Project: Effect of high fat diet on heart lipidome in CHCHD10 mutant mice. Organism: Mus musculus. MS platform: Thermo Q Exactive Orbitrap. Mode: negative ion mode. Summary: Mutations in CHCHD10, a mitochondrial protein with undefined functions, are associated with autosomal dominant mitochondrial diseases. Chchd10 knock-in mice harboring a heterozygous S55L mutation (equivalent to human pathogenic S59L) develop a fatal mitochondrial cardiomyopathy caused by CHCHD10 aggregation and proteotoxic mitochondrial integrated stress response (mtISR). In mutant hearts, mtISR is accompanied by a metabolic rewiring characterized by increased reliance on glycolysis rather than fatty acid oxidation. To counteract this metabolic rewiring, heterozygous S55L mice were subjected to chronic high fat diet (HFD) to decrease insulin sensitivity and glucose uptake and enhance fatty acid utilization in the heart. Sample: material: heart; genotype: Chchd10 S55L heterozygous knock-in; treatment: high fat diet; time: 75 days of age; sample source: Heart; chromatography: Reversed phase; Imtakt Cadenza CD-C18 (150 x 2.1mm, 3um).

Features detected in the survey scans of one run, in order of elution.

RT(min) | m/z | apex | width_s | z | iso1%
20.77 | 877.6753 | 6.1e4 | 12 | - | -
20.77 | 297.2437 | 5.2e4 | 54 | - | -
20.79 | 846.6680 | 4.5e5 | 9 | 1 | 15
20.79 | 814.6421 | 2.1e5 | 9 | 1 | 59
20.79 | 1565.2360 | 1.8e5 | 7 | 1 | 107
20.79 | 650.9505 | 7.9e4 | 28 | - | -
20.79 | 979.5944 | 6.8e4 | 11 | 1 | 70
20.79 | 1000.7191 | 6.6e4 | 9 | 1 | 73
20.79 | 790.5971 | 6.0e4 | 13 | - | -
20.79 | 838.6370 | 5.8e4 | 9 | - | -
20.79 | 784.5864 | 5.5e4 | 14 | 1 | 54
20.81 | 961.6192 | 1.8e5 | 12 | 1 | 63
20.81 | 883.6930 | 9.7e4 | 9 | 1 | 67
20.81 | 750.5815 | 7.3e4 | 12 | 1 | 52
20.81 | 987.7109 | 6.8e4 | 9 | 2 | 94
20.81 | 831.0264 | 6.0e4 | 8 | - | -
20.83 | 889.6194 | 2.5e5 | 14 | 1 | 68
20.83 | 972.7405 | 1.5e5 | 12 | 1 | 45
20.83 | 207.9179 | 1.2e5 | 11 | - | -
20.83 | 1382.0413 | 6.9e4 | 6 | - | -
20.83 | 208.1686 | 5.1e4 | 11 | - | -
20.85 | 916.6380 | 5.7e5 | 14 | 1 | 49
20.85 | 967.6356 | 5.3e5 | 13 | 1 | 55
20.85 | 704.5626 | 3.7e5 | 7 | - | -
20.85 | 915.6277 | 2.4e5 | 20 | - | -
20.85 | 984.6259 | 2.0e5 | 14 | 1 | 54
20.85 | 912.6718 | 2.0e5 | 9 | 1 | 53
20.85 | 883.6295 | 1.7e5 | 13 | 1 | 63
20.85 | 976.5862 | 1.2e5 | 11 | 1 | 92
20.85 | 983.6115 | 9.9e4 | 13 | - | -
20.85 | 945.6422 | 8.0e4 | 7 | 1 | 77
20.85 | 798.5610 | 7.8e4 | 22 | - | -
20.85 | 840.6562 | 7.4e4 | 11 | 1 | 59
20.85 | 1018.5946 | 7.0e4 | 13 | - | -
20.85 | 1029.6054 | 6.6e4 | 11 | 1 | 55
20.85 | 709.5627 | 5.6e4 | 18 | - | -
20.87 | 807.6121 | 3.3e5 | 11 | - | -
20.87 | 1567.2495 | 1.3e5 | 13 | 1 | 86
20.87 | 1035.6243 | 1.2e5 | 15 | 1 | 60
20.87 | 894.6228 | 1.1e5 | 12 | 1 | 71
20.87 | 1052.6144 | 6.1e4 | 14 | - | -
20.87 | 1138.7387 | 6.0e4 | 11 | - | -
20.89 | 957.6061 | 7.5e4 | 14 | - | -
20.89 | 870.6653 | 6.8e4 | 11 | 1 | 68
20.89 | 932.6185 | 5.7e4 | 14 | - | -
20.91 | 782.5999 | 3.4e5 | 13 | - | -
20.91 | 906.6099 | 9.1e4 | 14 | 1 | 48
20.91 | 816.5916 | 7.6e4 | 9 | - | -
20.91 | 857.6095 | 6.0e4 | 7 | - | -
20.93 | 886.6552 | 5.0e5 | 25 | 1 | 56
20.93 | 1163.7520 | 4.5e5 | 20 | 1 | 64
20.93 | 822.5662 | 2.4e5 | 12 | 1 | 58
20.93 | 839.5565 | 1.4e5 | 9 | 1 | 45
20.93 | 933.6300 | 1.4e5 | 14 | 1 | 48
20.93 | 849.5905 | 1.2e5 | 11 | - | -
20.93 | 808.6147 | 9.0e4 | 11 | - | -
20.93 | 1218.7923 | 8.0e4 | 24 | - | -
20.93 | 792.5933 | 7.0e4 | 12 | 1 | 51
20.93 | 680.5446 | 6.7e4 | 7 | - | -
20.93 | 1137.7369 | 6.5e4 | 12 | - | -
20.93 | 604.5261 | 6.2e4 | 7 | 1 | 47
20.93 | 890.5512 | 6.0e4 | 9 | 1 | 38
20.93 | 817.5719 | 6.0e4 | 9 | 1 | 53
20.93 | 1001.6140 | 5.5e4 | 13 | - | -
20.93 | 974.5959 | 5.1e4 | 8 | 1 | 70
20.95 | 954.6444 | 5.3e4 | 9 | 1 | 67
20.99 | 1211.7500 | 4.9e5 | 17 | 1 | 64
20.99 | 769.6244 | 1.9e5 | 11 | 1 | 47
20.99 | 1031.7339 | 1.3e5 | 13 | 1 | 77
20.99 | 845.6577 | 6.1e4 | 6 | - | -
20.99 | 723.5787 | 5.1e4 | 15 | 1 | 68
21.01 | 1241.7984 | 1.1e5 | 18 | 1 | 95
21.01 | 1279.7359 | 7.6e4 | 19 | 1 | 68
21.01 | 1296.7272 | 5.9e4 | 17 | 1 | 86
21.03 | 673.5746 | 2.5e5 | 15 | 1 | 49
21.03 | 692.5456 | 1.9e5 | 9 | 1 | 49
21.03 | 1464.9648 | 1.2e5 | 21 | - | -
21.03 | 907.6952 | 1.1e5 | 15 | - | -
21.03 | 908.5632 | 1.0e5 | 11 | 1 | 58
21.03 | 725.6067 | 8.9e4 | 11 | 1 | 39
21.03 | 737.5954 | 6.9e4 | 15 | 1 | 55
21.03 | 946.6924 | 6.5e4 | 11 | 1 | 52
21.03 | 738.5365 | 5.4e4 | 6 | - | -
21.05 | 798.6035 | 3.8e5 | 13 | 1 | 49
21.05 | 840.5759 | 3.4e5 | 11 | 1 | 51
21.05 | 857.5672 | 1.8e5 | 12 | - | -
21.05 | 872.5806 | 1.5e5 | 12 | 1 | 59
21.05 | 848.6184 | 1.2e5 | 8 | - | -
21.05 | 578.5507 | 9.4e4 | 9 | 1 | 37
21.05 | 726.5820 | 9.3e4 | 18 | 1 | 47
21.05 | 889.5700 | 8.3e4 | 11 | - | -
21.05 | 835.5833 | 6.7e4 | 11 | 1 | 53
21.05 | 866.5907 | 5.8e4 | 25 | - | -
21.07 | 824.5786 | 7.6e4 | 12 | 1 | 54
21.07 | 867.5925 | 6.0e4 | 14 | - | -
21.07 | 940.5676 | 4.9e4 | 9 | - | -
21.08 | 831.5512 | 2.6e5 | 9 | 1 | 33
21.08 | 676.5896 | 2.3e5 | 19 | 1 | 53
21.08 | 708.6167 | 1.0e5 | 11 | 1 | 46
21.08 | 646.5561 | 9.1e4 | 15 | 1 | 46
21.08 | 908.6982 | 7.6e4 | 12 | 1 | 44
21.08 | 830.5429 | 5.6e4 | 9 | - | -
21.08 | 1021.7171 | 5.3e4 | 8 | - | -
21.10 | 814.5596 | 3.4e5 | 11 | 1 | 51
21.10 | 656.5849 | 2.9e5 | 14 | 1 | 41
21.10 | 1004.7271 | 2.7e5 | 8 | 1 | 51
21.10 | 743.6083 | 1.5e5 | 9 | 1 | 48
21.10 | 1463.9609 | 1.4e5 | 20 | - | -
21.10 | 882.5471 | 1.1e5 | 9 | 1 | 40
21.10 | 928.6819 | 1.0e5 | 9 | - | -
21.10 | 877.6868 | 9.6e4 | 6 | - | -
21.10 | 809.5694 | 9.2e4 | 9 | 1 | 48
21.10 | 858.5695 | 9.1e4 | 11 | 1 | 22
21.10 | 896.6785 | 7.9e4 | 7 | 1 | 44
21.10 | 750.6366 | 7.2e4 | 9 | 1 | 35
21.10 | 709.5533 | 7.0e4 | 8 | 1 | 39
21.10 | 1036.7529 | 6.6e4 | 7 | 1 | 70
21.10 | 889.7453 | 6.4e4 | 9 | 1 | 60
21.10 | 899.5372 | 6.4e4 | 9 | 1 | 65
21.10 | 804.5299 | 5.3e4 | 9 | - | -
21.12 | 860.6943 | 6.1e5 | 12 | 1 | 33
21.12 | 723.5364 | 4.3e5 | 11 | 1 | 54
21.12 | 822.6034 | 4.3e5 | 9 | 1 | 47
21.12 | 563.5515 | 1.1e5 | 8 | 1 | 38
21.12 | 1203.7837 | 6.3e4 | 13 | 1 | 80
21.12 | 875.7290 | 5.5e4 | 8 | 1 | 65
21.14 | 844.6473 | 2.0e5 | 9 | - | -
21.14 | 1180.7958 | 1.4e5 | 7 | 1 | 70
21.14 | 742.5768 | 8.3e4 | 12 | 1 | 50
21.14 | 920.6769 | 5.0e4 | 8 | 1 | 67
21.16 | 640.5449 | 6.0e5 | 9 | - | -
21.16 | 871.6626 | 3.3e5 | 8 | 1 | 46
21.16 | 718.5626 | 1.3e5 | 11 | 1 | 53
21.16 | 922.6590 | 1.2e5 | 8 | 1 | 67
21.16 | 865.5713 | 1.1e5 | 26 | - | -
21.16 | 1221.7718 | 8.0e4 | 11 | 1 | 98
21.16 | 792.5932 | 7.8e4 | 8 | 1 | 53
21.16 | 716.5608 | 6.3e4 | 8 | - | -
21.16 | 763.6111 | 6.0e4 | 17 | - | -
21.16 | 1081.7499 | 5.1e4 | 14 | 1 | 76
21.16 | 604.5669 | 5.1e4 | 9 | - | -
21.18 | 871.6952 | 3.6e5 | 13 | 1 | 51
21.20 | 901.6636 | 1.5e5 | 11 | 1 | 54
21.20 | 850.6648 | 1.5e5 | 12 | 1 | 49
21.22 | 877.7059 | 2.8e5 | 11 | 1 | 55
21.22 | 613.5616 | 8.9e4 | 10 | - | -
21.22 | 666.5613 | 6.4e4 | 23 | - | -
21.24 | 856.6245 | 2.7e5 | 10 | 1 | 57
21.24 | 896.6442 | 2.6e5 | 10 | 1 | 77
21.24 | 693.5799 | 2.1e5 | 21 | 1 | 44
21.26 | 818.6300 | 5.2e5 | 11 | 1 | 51
21.26 | 1066.6293 | 6.3e4 | 13 | 1 | 64
21.28 | 930.6548 | 3.7e5 | 11 | 1 | 49
21.28 | 785.6504 | 2.2e5 | 11 | 1 | 52
21.28 | 903.6370 | 1.7e5 | 11 | 1 | 47
21.28 | 998.6428 | 1.7e5 | 11 | 1 | 54
21.28 | 947.6453 | 1.2e5 | 11 | 1 | 55
21.28 | 1049.6406 | 1.2e5 | 12 | 1 | 61
21.28 | 920.6271 | 9.4e4 | 11 | 1 | 47
21.28 | 971.6229 | 8.1e4 | 11 | 1 | 51
21.28 | 611.5453 | 8.1e4 | 18 | - | -
21.28 | 975.6355 | 6.7e4 | 10 | 1 | 65
21.28 | 1015.6303 | 6.4e4 | 7 | 1 | 40
21.28 | 988.6126 | 5.4e4 | 8 | - | -
21.30 | 835.6500 | 5.1e5 | 11 | 1 | 54
21.30 | 981.6528 | 3.7e5 | 11 | 1 | 50
21.30 | 986.7569 | 6.7e4 | 10 | 1 | 53
21.30 | 700.6114 | 5.6e4 | 8 | - | -
21.30 | 997.6278 | 5.2e4 | 13 | - | -
21.30 | 990.6034 | 5.1e4 | 10 | 1 | 68
21.32 | 1165.7684 | 2.5e5 | 24 | 1 | 65
21.32 | 922.6960 | 1.2e5 | 10 | 1 | 63
21.32 | 929.6384 | 9.1e4 | 11 | - | -
21.32 | 1055.7344 | 5.8e4 | 12 | 1 | 61
21.34 | 830.6063 | 3.5e5 | 8 | 1 | 52
21.34 | 634.8825 | 2.6e5 | 21 | 1 | 48
21.34 | 632.8875 | 1.1e5 | 17 | - | -
21.34 | 717.6012 | 9.4e4 | 8 | 1 | 45
21.34 | 601.8966 | 7.3e4 | 15 | - | -
21.36 | 627.5328 | 2.9e5 | 11 | - | -
21.36 | 874.5965 | 2.2e5 | 10 | 1 | 46
21.36 | 893.6685 | 2.1e5 | 8 | 1 | 63
21.36 | 769.3538 | 1.1e5 | 7 | 1 | 41
21.36 | 891.5872 | 1.1e5 | 11 | 1 | 44
21.36 | 600.5138 | 9.1e4 | 12 | - | -
21.36 | 942.5842 | 6.5e4 | 10 | 1 | 45
21.36 | 962.6903 | 5.8e4 | 10 | 1 | 53
21.40 | 820.6471 | 4.5e5 | 11 | 1 | 46
21.40 | 633.8864 | 1.4e5 | 24 | - | -
21.40 | 780.3743 | 9.5e4 | 8 | 1 | 44
21.40 | 754.3584 | 6.2e4 | 8 | - | -
21.40 | 896.6809 | 6.2e4 | 10 | 1 | 54
21.40 | 713.6069 | 5.8e4 | 6 | 1 | 44
21.42 | 1057.7511 | 5.2e4 | 10 | 1 | 77
21.44 | 424.1783 | 4.9e4 | 24 | - | -
21.46 | 1139.7532 | 1.3e5 | 12 | 1 | 66
21.46 | 893.6027 | 7.6e4 | 9 | 1 | 55
21.46 | 1173.7742 | 7.0e4 | 17 | - | -
21.46 | 1194.7944 | 5.6e4 | 16 | 1 | 70
21.48 | 1214.7687 | 1.4e5 | 13 | - | -
